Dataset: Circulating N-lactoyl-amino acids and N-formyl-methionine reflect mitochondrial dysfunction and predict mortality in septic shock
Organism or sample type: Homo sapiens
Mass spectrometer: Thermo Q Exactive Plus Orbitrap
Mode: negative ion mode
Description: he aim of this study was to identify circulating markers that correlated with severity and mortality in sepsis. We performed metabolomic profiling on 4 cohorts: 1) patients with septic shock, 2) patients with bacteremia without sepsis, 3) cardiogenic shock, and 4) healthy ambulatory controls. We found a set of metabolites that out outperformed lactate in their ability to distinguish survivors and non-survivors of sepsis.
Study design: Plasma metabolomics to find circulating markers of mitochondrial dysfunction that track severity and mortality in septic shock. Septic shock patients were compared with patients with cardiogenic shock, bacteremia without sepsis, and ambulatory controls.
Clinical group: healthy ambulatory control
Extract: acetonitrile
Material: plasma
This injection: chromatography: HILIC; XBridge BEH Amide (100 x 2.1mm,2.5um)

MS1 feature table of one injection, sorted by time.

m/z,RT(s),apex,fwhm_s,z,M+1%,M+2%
416.006,333,2.1e5,5,-,-,-
88.068,333,2.1e5,7,-,-,-
363.973,333,2.0e5,6,-,-,-
202.080,333,1.9e5,6,-,-,-
205.090,333,1.7e5,6,-,-,-
323.930,333,1.5e5,8,-,-,-
442.946,333,1.5e5,6,-,-,-
579.904,333,1.4e5,5,-,-,-
516.994,333,1.3e5,5,-,-,-
341.959,333,1.3e5,5,-,-,-
88.013,333,1.2e5,9,-,-,-
119.045,333,1.1e5,12,-,-,-
720.846,333,1.0e5,5,-,-,-
187.014,333,1.0e5,5,-,-,-
222.048,333,9.9e4,7,-,-,-
522.893,333,9.5e4,6,-,-,-
77.016,333,9.3e4,15,-,-,-
286.001,333,9.2e4,6,-,-,-
491.860,333,7.4e4,13,-,-,-
92.055,333,6.8e4,5,-,-,-
296.919,333,5.6e4,9,-,-,-
157.055,334,6.0e5,16,-,-,-
423.994,334,5.1e5,5,-,-,-
168.078,334,4.9e5,12,-,-,-
326.016,334,4.4e5,5,-,-,-
263.095,334,3.5e5,5,-,-,-
394.878,334,3.0e5,16,-,-,-
260.084,334,2.8e5,5,-,-,-
266.055,334,2.8e5,8,-,-,-
168.018,334,2.6e5,7,-,-,-
521.970,334,2.6e5,5,-,-,-
427.012,334,1.3e5,5,-,-,-
329.035,334,1.3e5,5,-,-,-
115.984,334,7.3e4,18,-,-,-
213.961,334,5.6e4,14,-,-,-
680.888,334,5.3e4,5,-,-,-
248.000,335,2.1e5,6,-,-,-
310.126,335,1.9e5,6,-,-,-
393.883,335,9.1e4,14,-,-,-
156.012,335,8.9e4,28,-,-,-
171.037,335,6.9e4,5,-,-,-
181.986,335,6.5e4,7,-,-,-
97.965,335,6.2e4,7,-,-,-
277.134,337,5.5e5,13,-,-,-
271.070,337,4.9e5,5,-,-,-
274.124,337,4.1e5,13,-,-,-
201.124,337,2.9e5,5,-,-,-
244.113,337,2.1e5,15,-,-,-
350.870,337,2.0e5,10,-,-,-
384.038,337,1.9e5,5,-,-,-
139.994,337,1.4e5,18,-,-,-
214.024,337,1.2e5,5,-,-,-
394.859,337,1.0e5,8,-,-,-
114.028,337,9.1e4,6,-,-,-
116.047,337,8.1e4,5,-,-,-
371.119,337,7.3e4,5,-,-,-
145.062,337,7.2e4,8,-,-,-
105.019,338,7.7e5,5,-,-,-
286.060,338,7.1e5,6,-,-,-
268.104,338,6.5e5,13,1,12,-
179.038,338,5.9e5,7,-,-,-
150.023,338,5.3e5,9,-,-,-
252.893,338,4.5e5,8,-,-,-
292.081,338,3.7e5,6,-,-,-
314.005,338,2.0e5,5,-,-,-
199.013,338,1.9e5,5,-,-,-
196.926,338,1.7e5,8,-,-,-
394.955,338,1.5e5,5,-,-,-
214.960,338,1.4e5,6,-,-,-
390.057,338,1.2e5,5,-,-,-
155.046,338,1.1e5,6,-,-,-
166.018,338,7.8e4,5,-,-,-
352.868,338,7.3e4,5,-,-,-
546.823,338,6.4e4,18,-,-,-
211.075,338,6.3e4,8,-,-,-
492.836,338,6.1e4,5,-,-,-
158.923,338,4.8e4,5,-,-,-
157.062,338,4.1e4,5,-,-,-
199.001,339,6.2e5,6,-,-,-
327.153,339,3.9e5,5,-,-,-
318.096,339,3.5e5,6,-,-,-
330.107,339,1.7e5,5,-,-,-
288.213,339,1.6e5,5,-,-,-
351.961,339,1.5e5,5,-,-,-
256.086,339,1.5e5,5,-,-,-
353.157,339,1.2e5,6,-,-,-
296.978,339,1.1e5,5,-,-,-
296.882,339,1.1e5,19,-,-,-
254.891,339,7.6e4,8,-,-,-
171.139,339,5.2e4,7,-,-,-
128.045,339,3.8e4,5,-,-,-
218.007,340,5.7e5,5,-,-,-
174.017,340,5.7e5,5,-,-,-
117.019,340,4.6e5,5,-,-,-
253.984,340,2.9e5,5,-,-,-
116.960,340,2.8e5,8,-,-,-
303.131,340,2.5e5,5,-,-,-
157.058,340,2.3e5,7,-,-,-
212.160,340,2.3e5,6,-,-,-
119.048,340,2.2e5,6,-,-,-
203.104,340,2.0e5,5,-,-,-
182.970,340,1.9e5,5,-,-,-
160.949,340,1.6e5,9,-,-,-
279.156,340,1.6e5,5,-,-,-
95.986,340,1.3e5,12,-,-,-
219.003,340,1.3e5,5,-,-,-
191.056,341,5.1e5,8,-,-,-
91.030,341,1.9e5,9,-,-,-
99.045,341,1.1e5,5,-,-,-
220.887,341,6.7e4,7,-,-,-
293.176,341,5.3e4,6,-,-,-
196.983,343,7.6e5,3,-,-,-
71.014,343,6.0e5,6,-,-,-
129.019,343,5.6e5,10,-,-,-
132.067,343,4.6e5,5,-,-,-
100.986,343,3.0e5,12,-,-,-
254.053,343,1.6e5,6,-,-,-
84.009,343,1.0e5,7,-,-,-
446.063,344,7.7e5,5,-,-,-
442.993,344,6.9e5,6,-,-,-
119.017,344,5.9e5,5,-,-,-
209.054,344,4.5e5,5,-,-,-
524.996,344,4.2e5,5,-,-,-
508.964,344,4.0e5,12,-,-,-
426.962,344,3.0e5,6,-,-,-
82.003,345,6.9e5,6,-,-,-
590.968,345,4.2e5,6,-,-,-
754.974,345,3.9e5,6,-,-,-
664.984,345,3.0e5,6,-,-,-
198.027,345,2.7e5,5,-,-,-
362.033,345,2.6e5,6,-,-,-
196.020,345,2.4e5,6,-,-,-
524.033,345,1.8e5,7,-,-,-
650.053,346,6.0e5,6,-,-,-
648.046,346,5.6e5,6,-,-,-
70.340,346,4.8e5,5,-,-,-
730.049,346,3.2e5,5,-,-,-
813.016,346,2.9e5,7,-,-,-
918.979,346,1.8e5,6,-,-,-
456.018,346,1.6e5,11,-,-,-
732.056,347,3.7e5,6,-,-,-
511.027,347,2.5e5,14,-,-,-
371.015,347,1.9e5,28,-,-,-
263.020,347,1.6e5,16,-,-,-
686.519,347,1.5e5,6,-,-,-
717.044,348,5.6e5,17,-,-,-
822.006,348,5.4e5,15,-,-,-
914.986,348,4.0e5,18,-,-,-
850.023,348,3.8e5,14,-,-,-
79.451,348,3.2e5,6,-,-,-
118.969,348,2.7e5,24,-,-,-
97.027,348,2.6e5,15,-,-,-
727.520,348,2.1e5,14,-,-,-
126.006,348,2.0e5,36,-,-,-
374.015,348,2.0e5,18,-,-,-
386.771,348,1.8e5,8,-,-,-
985.008,349,7.5e5,17,1,30,-
534.017,349,4.0e5,18,-,-,-
135.030,349,3.7e5,10,-,-,-
76.257,349,3.6e5,34,-,-,-
780.502,349,3.6e5,13,-,-,-
113.993,349,3.2e5,34,-,-,-
144.025,349,3.1e5,37,-,-,-
387.279,349,2.5e5,24,-,-,-
280.979,349,2.1e5,10,-,-,-
836.976,349,1.8e5,9,-,-,-
292.011,349,1.8e5,18,-,-,-
833.987,349,1.7e5,8,-,-,-
345.004,349,1.5e5,14,-,-,-
698.024,349,1.4e5,15,-,-,-
88.563,349,1.1e5,15,-,-,-
387.048,351,7.3e5,11,-,-,-
305.047,351,5.7e5,33,-,-,-
739.502,351,3.7e5,11,-,-,-
920.046,351,2.9e5,22,-,-,-
305.052,351,2.8e5,18,-,-,-
944.006,351,2.2e5,16,2,73,-
174.037,351,2.1e5,30,-,-,-
862.505,351,2.0e5,8,-,-,-
891.526,351,1.9e5,13,-,-,-
127.051,352,7.1e5,6,-,-,-
537.017,352,5.5e5,21,-,-,-
141.004,352,5.2e5,30,-,-,-
121.044,352,4.9e5,5,-,-,-
809.022,352,4.7e5,13,2,49,-
117.019,352,3.9e5,6,-,-,-
727.019,352,3.8e5,14,-,-,-
79.451,352,3.4e5,11,-,-,-
155.033,352,3.4e5,36,-,-,-
686.018,352,2.5e5,18,-,-,-
874.486,352,1.7e5,15,-,-,-
534.493,352,1.5e5,10,-,-,-
70.451,352,1.4e5,8,-,-,-
850.525,352,1.4e5,11,-,-,-
691.193,352,1.2e5,17,-,-,-
798.045,353,6.6e5,20,1,37,-
390.034,353,4.5e5,16,-,-,-
883.091,353,3.0e5,5,-,-,-
932.026,353,2.7e5,9,-,-,-
616.020,353,2.5e5,21,-,-,-
495.056,354,7.6e5,6,-,-,-
801.087,354,6.0e5,6,-,-,-
661.042,354,5.6e5,5,-,-,-
743.046,354,5.3e5,5,-,-,-
210.050,354,5.3e5,7,-,-,-
577.059,354,5.1e5,7,-,-,-
171.028,354,4.3e5,15,-,-,-
659.063,354,3.5e5,5,-,-,-
386.993,354,3.0e5,14,-,-,-
825.048,354,2.6e5,6,-,-,-
228.062,354,2.4e5,6,-,-,-
903.506,354,1.0e5,11,-,-,-
387.006,355,4.9e5,7,-,-,-
128.005,355,3.4e5,36,-,-,-
469.002,355,2.7e5,30,-,-,-
838.044,355,2.3e5,16,-,-,-
265.017,355,2.0e5,25,-,-,-
636.043,355,1.5e5,20,-,-,-
639.957,355,1.4e5,10,-,-,-
331.000,355,1.3e5,25,-,-,-
340.050,356,5.2e5,7,-,-,-
101.025,356,4.6e5,10,-,-,-
176.044,356,2.9e5,8,-,-,-
362.981,356,2.6e5,14,-,-,-
482.075,356,1.9e5,11,-,-,-
699.000,356,1.8e5,9,-,-,-
140.009,356,1.6e5,36,-,-,-
564.078,356,1.5e5,6,-,-,-
318.069,357,5.4e5,10,-,-,-
258.047,357,5.2e5,9,-,-,-
223.006,357,3.4e5,31,-,-,-
422.054,357,2.8e5,8,-,-,-
400.071,357,2.7e5,7,-,-,-
678.057,357,2.1e5,5,-,-,-
293.034,357,1.9e5,8,-,-,-
962.050,357,1.8e5,16,-,-,-
504.057,357,1.7e5,7,-,-,-
122.025,357,1.4e5,9,-,-,-
823.009,357,1.1e5,10,-,-,-
517.061,359,7.3e5,8,-,-,-
599.064,359,6.3e5,5,-,-,-
514.050,359,4.9e5,7,-,-,-
106.986,359,3.2e5,17,-,-,-
681.068,359,3.1e5,9,-,-,-
596.054,359,2.9e5,6,-,-,-
619.020,359,2.8e5,20,-,-,-
494.995,359,2.2e5,9,-,-,-
172.033,359,2.1e5,10,-,-,-
208.020,359,2.0e5,10,-,-,-
96.009,359,1.9e5,241,-,-,-
295.052,360,4.9e5,6,-,-,-
377.055,360,4.1e5,9,-,-,-
459.059,360,3.2e5,7,-,-,-
211.030,360,2.9e5,6,-,-,-
140.993,361,6.1e5,9,-,-,-
113.036,361,2.5e5,13,-,-,-
541.062,361,2.3e5,8,-,-,-
114.020,361,2.1e5,15,-,-,-
126.017,361,1.8e5,29,-,-,-
239.077,361,1.5e5,10,-,-,-
99.020,361,1.1e5,13,-,-,-
401.056,362,2.5e5,5,-,-,-
125.993,362,1.5e5,23,-,-,-
141.128,362,1.3e5,6,-,-,-
319.052,363,3.3e5,6,-,-,-
193.035,363,2.6e5,5,-,-,-
141.192,363,1.2e5,7,-,-,-
304.851,364,2.9e5,29,-,-,-
222.912,364,2.3e5,30,-,-,-
307.115,366,6.4e5,5,-,-,-
496.040,366,5.4e5,6,-,-,-
128.035,366,5.3e5,6,-,-,-
102.056,366,4.7e5,6,-,-,-
414.087,366,4.7e5,6,-,-,-
502.101,366,4.0e5,6,-,-,-
179.038,366,3.3e5,12,-,-,-
290.024,366,3.2e5,5,-,-,-
496.090,366,3.1e5,6,-,-,-
313.135,366,3.1e5,6,-,-,-
578.043,366,2.9e5,6,-,-,-
389.118,366,2.7e5,5,-,-,-
454.030,366,2.3e5,5,-,-,-
372.027,366,1.9e5,6,-,-,-
278.073,366,1.8e5,6,-,-,-
109.041,366,8.5e4,6,-,-,-
420.098,367,6.2e5,7,-,-,-
449.108,367,6.0e5,5,-,-,-
332.084,367,4.0e5,7,-,-,-
352.997,367,3.3e5,6,-,-,-
196.070,367,1.7e5,5,-,-,-
584.104,367,1.7e5,5,-,-,-
578.093,367,1.4e5,7,-,-,-
341.109,368,2.1e5,7,-,-,-
124.047,368,1.2e5,15,-,-,-
304.846,369,5.3e5,15,-,-,-
368.977,369,4.6e5,23,-,-,-
553.014,369,2.8e5,32,-,-,-
204.971,369,2.5e5,9,-,-,-
648.473,369,1.9e5,11,-,-,-
468.694,369,1.3e5,20,-,-,-
123.956,369,1.2e5,17,-,-,-
450.980,370,6.5e5,15,-,-,-
594.990,370,4.7e5,9,-,-,-
222.909,370,4.1e5,25,-,-,-
545.973,370,4.0e5,9,-,-,-
635.991,370,3.8e5,8,-,-,-
386.773,370,3.5e5,15,-,-,-
592.029,370,2.7e5,32,-,-,-
565.969,370,2.6e5,11,-,-,-
587.476,370,2.0e5,14,-,-,-
183.064,370,1.3e5,8,-,-,-
319.038,370,9.3e4,6,-,-,-
803.962,371,6.0e5,10,-,-,-
141.037,371,5.7e5,9,-,-,-
860.995,371,4.8e5,9,-,-,-
885.964,371,4.6e5,9,-,-,-
305.197,371,4.0e5,22,-,-,-
897.945,371,3.3e5,10,-,-,-
639.956,371,2.9e5,15,-,-,-
966.959,371,2.5e5,11,1,97,-
212.075,371,2.3e5,344,-,-,-
554.040,371,2.1e5,10,-,-,-
799.048,371,2.0e5,7,-,-,-
856.943,371,2.0e5,17,-,-,-
236.016,371,1.9e5,16,-,-,-
82.113,371,1.4e5,12,-,-,-
782.958,371,1.3e5,7,-,-,-
698.500,372,5.1e5,8,-,-,-
688.973,372,5.0e5,14,-,-,-
809.022,372,4.2e5,6,-,-,-
308.031,372,3.9e5,17,-,-,-
79.452,372,3.6e5,9,-,-,-
606.971,372,3.5e5,10,-,-,-
223.129,372,3.0e5,25,-,-,-
729.975,372,2.6e5,9,-,-,-
598.954,372,2.6e5,9,-,-,-
897.508,372,2.3e5,33,-,-,-
504.971,372,1.4e5,14,-,-,-
272.013,372,1.3e5,23,-,-,-
101.011,372,1.3e5,31,-,-,-
868.925,372,1.2e5,9,-,-,-
657.498,374,7.3e5,7,-,-,-
586.974,374,6.8e5,11,-,-,-
141.005,374,6.0e5,9,-,-,-
721.959,374,4.9e5,9,-,-,-
669.479,374,4.9e5,10,-,-,-
223.029,374,4.3e5,34,-,-,-
751.482,374,4.1e5,9,-,-,-
845.465,374,4.0e5,5,2,53,-
628.477,374,4.0e5,9,-,-,-
553.988,374,3.7e5,9,-,-,-
534.017,374,3.6e5,10,-,-,-
821.504,374,3.6e5,7,-,-,-
676.993,374,3.2e5,8,-,-,-
944.005,374,2.9e5,7,-,-,-
472.037,374,2.9e5,9,-,-,-
686.017,374,2.8e5,6,-,-,-
387.275,374,2.8e5,18,-,-,-
108.007,374,2.5e5,16,-,-,-
595.492,374,1.9e5,9,-,-,-
444.985,374,1.6e5,30,-,-,-
223.057,374,1.3e5,10,-,-,-
593.030,374,1.2e5,7,-,-,-
91.225,374,1.1e5,5,-,-,-
538.019,374,9.2e4,10,-,-,-
778.992,375,7.6e5,10,-,-,-
141.028,375,7.5e5,7,-,-,-
70.340,375,7.3e5,9,-,-,-
791.982,375,6.8e5,9,2,62,-
862.003,375,6.1e5,7,-,-,-
143.024,375,5.5e5,37,-,-,-
647.972,375,4.1e5,11,-,-,-
710.481,375,3.9e5,9,-,-,-
914.985,375,3.7e5,7,-,-,-
96.759,375,2.8e5,11,-,-,-
73.002,375,2.6e5,10,-,-,-
741.956,375,2.4e5,8,-,-,-
183.014,375,2.4e5,37,-,-,-
328.000,375,2.0e5,25,-,-,-
950.928,375,1.9e5,13,-,-,-
73.001,375,1.5e5,10,-,-,-
117.259,375,1.4e5,33,-,-,-
645.016,375,1.3e5,7,-,-,-
109.986,375,1.2e5,13,-,-,-
129.056,375,1.1e5,30,-,-,-
70.451,375,1.1e5,22,-,-,-
264.016,376,6.8e5,36,-,-,-
575.495,376,3.3e5,10,-,-,-
81.991,376,3.1e5,36,-,-,-
884.956,376,3.0e5,10,-,-,-
763.463,376,2.8e5,8,2,66,-
802.953,376,2.4e5,15,-,-,-
979.947,376,1.5e5,9,-,-,-
413.170,377,6.8e5,6,-,-,-
104.036,378,7.7e5,8,-,-,-
119.035,378,6.8e5,27,-,-,-
113.024,378,6.4e5,5,-,-,-
71.014,378,5.5e5,5,-,-,-
118.041,378,4.4e5,5,-,-,-
621.036,378,3.9e5,5,1,36,-
